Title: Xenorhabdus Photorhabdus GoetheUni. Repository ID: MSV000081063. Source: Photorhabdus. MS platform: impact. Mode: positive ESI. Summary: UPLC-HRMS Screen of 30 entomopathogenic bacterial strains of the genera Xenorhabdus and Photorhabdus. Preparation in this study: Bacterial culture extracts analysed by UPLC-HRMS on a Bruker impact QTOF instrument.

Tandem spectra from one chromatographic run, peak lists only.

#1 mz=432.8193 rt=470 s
strong (>30%): 114.0904 142.0850 185.1652 326.2431 426.3118
medium (5-30%): 213.1591 256.1714 327.2434 384.2624 427.3129

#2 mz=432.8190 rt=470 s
strong (>30%): 114.0898 142.0858 185.1646 213.1598 326.2440 426.3124
medium (5-30%): 327.2452 342.1855 384.2651 427.3157

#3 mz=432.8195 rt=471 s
strong (>30%): 114.0900 142.0861 185.1640 213.1581 326.2415 327.2454 426.3109
medium (5-30%): 149.0213 227.1756 328.2487

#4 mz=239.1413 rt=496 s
strong (>30%): 117.0684 128.0606 141.0690 166.0744 179.0852 180.0932 191.0840 206.1101 221.1323 239.1446

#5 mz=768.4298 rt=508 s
strong (>30%): 365.2217 768.4332
medium (5-30%): 133.0840 157.0644 229.1539 268.1695 296.1650 512.2908 513.2933 540.2857

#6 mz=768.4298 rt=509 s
strong (>30%): 768.4321
medium (5-30%): 229.1541 268.1680 296.1633 365.2224 393.2160 512.2904 513.2932 540.2845 541.2881

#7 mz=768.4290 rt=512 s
strong (>30%): 261.1455 768.4324
medium (5-30%): 133.0849 229.1544 268.1683 296.1641 365.2216 366.2257 512.2925 540.2838

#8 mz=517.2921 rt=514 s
strong (>30%): 257.1530 261.1459
medium (5-30%): 111.0425 258.1559 262.1489 279.1372 279.1558
weak (<5%): 259.1629 263.1516 280.1607

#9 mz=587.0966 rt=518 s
strong (>30%): 102.0658 124.0797 133.0844 177.1122
medium (5-30%): 109.0734 131.0876 146.0934 147.1004 153.1009 191.1291

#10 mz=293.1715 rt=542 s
strong (>30%): 247.1353 253.1544 253.1800
medium (5-30%): 95.0835 136.9906 160.0736 167.0374 183.0683 183.1040 246.1102

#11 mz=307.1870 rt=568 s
strong (>30%): 139.0857 267.1954 268.1975
medium (5-30%): 197.1150 198.1185 218.1004 261.1525 267.1656 279.1684 305.1585

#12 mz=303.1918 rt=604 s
strong (>30%): 303.1945
medium (5-30%): 95.0842 105.0684 113.0582 132.0421 212.2374 254.1241 269.1333 279.1033 299.1631

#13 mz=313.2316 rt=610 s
strong (>30%): 313.2334
medium (5-30%): 95.0475 105.0317 117.0683 129.0690 131.0840
weak (<5%): 115.0521 141.0734 183.1149 183.1383

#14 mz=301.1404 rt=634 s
strong (>30%): 297.2340
medium (5-30%): 95.0477 123.1159 126.0348 156.8896 168.9759 227.1550 242.1714 298.2383 301.1414

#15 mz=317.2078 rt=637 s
strong (>30%): 105.0678 317.2108
medium (5-30%): 106.0713 115.9594 155.1413 157.0815 164.9195 186.8946 256.1731 279.2281

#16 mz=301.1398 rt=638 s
strong (>30%): 297.2329 301.1409
medium (5-30%): 95.0839 111.1165 121.0993 123.0291 185.9010 197.1123 212.1373 298.2363

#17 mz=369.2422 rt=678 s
strong (>30%): 139.0379 181.0858
medium (5-30%): 95.0471 169.0851 182.0891 369.2425
weak (<5%): 105.0679 111.0421 117.0685 127.0746

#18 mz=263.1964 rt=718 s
strong (>30%): 99.0059 107.9649 111.0435 128.0600 132.0773 183.0919 197.1167 224.1463 231.1874 261.1352

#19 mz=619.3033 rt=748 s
strong (>30%): 619.3065
medium (5-30%): 119.0838 120.0866 158.9647 553.2593
weak (<5%): 140.0705 205.1086 226.9509 601.2965 617.2747

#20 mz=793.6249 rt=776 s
strong (>30%): 158.9631 221.1740 226.9506 250.1774 266.1709 408.3062
medium (5-30%): 123.0659 222.1824 251.1823 288.9167

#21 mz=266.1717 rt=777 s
strong (>30%): 98.9855 111.0786 124.1105 127.0725 129.9869 133.0972 139.0354 197.1176 234.2252 252.2323

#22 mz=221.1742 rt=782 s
strong (>30%): 96.9357 114.9459
medium (5-30%): 105.0719 124.9422 131.0831 137.9664 141.9338 149.1305 155.9765 165.9673

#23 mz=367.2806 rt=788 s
strong (>30%): 365.3029 367.2799
medium (5-30%): 105.0675 107.9643 129.9877 151.0948 158.9630 184.8890 191.1803 364.2031

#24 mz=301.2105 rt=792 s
strong (>30%): 95.0828 97.0985 103.0712 139.1109 143.1038 184.8884 257.2458 298.3112 298.3447
medium (5-30%): 110.1032

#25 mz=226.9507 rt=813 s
strong (>30%): 96.9356 114.9477 137.9641 155.9727
medium (5-30%): 97.9412 105.9700 127.9750 140.9385 159.9494 169.9537

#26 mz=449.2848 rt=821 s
strong (>30%): 381.2979
medium (5-30%): 382.3018
weak (<5%): 103.0728 133.0859 137.0169 143.1062 329.2444 341.3073 383.2962 403.2783

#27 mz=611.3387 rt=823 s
strong (>30%): 119.0847 183.1745 329.2325 609.3366
medium (5-30%): 111.0401 120.0872 135.0768 283.2624 463.3036 471.1821

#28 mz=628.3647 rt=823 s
strong (>30%): 119.0843
medium (5-30%): 120.0861 129.0546 129.9866 381.2978 579.3132 611.3406 625.3121
weak (<5%): 225.0904 612.3361

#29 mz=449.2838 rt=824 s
strong (>30%): 381.2979
medium (5-30%): 95.0846 106.9485 107.9650 128.9502 148.9752 158.9634 175.9528 226.9524 382.2982

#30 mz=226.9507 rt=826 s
strong (>30%): 96.9356 97.9426 114.9478 126.9688 130.0648 132.9584 137.9655 155.9720
medium (5-30%): 117.0586 177.9538
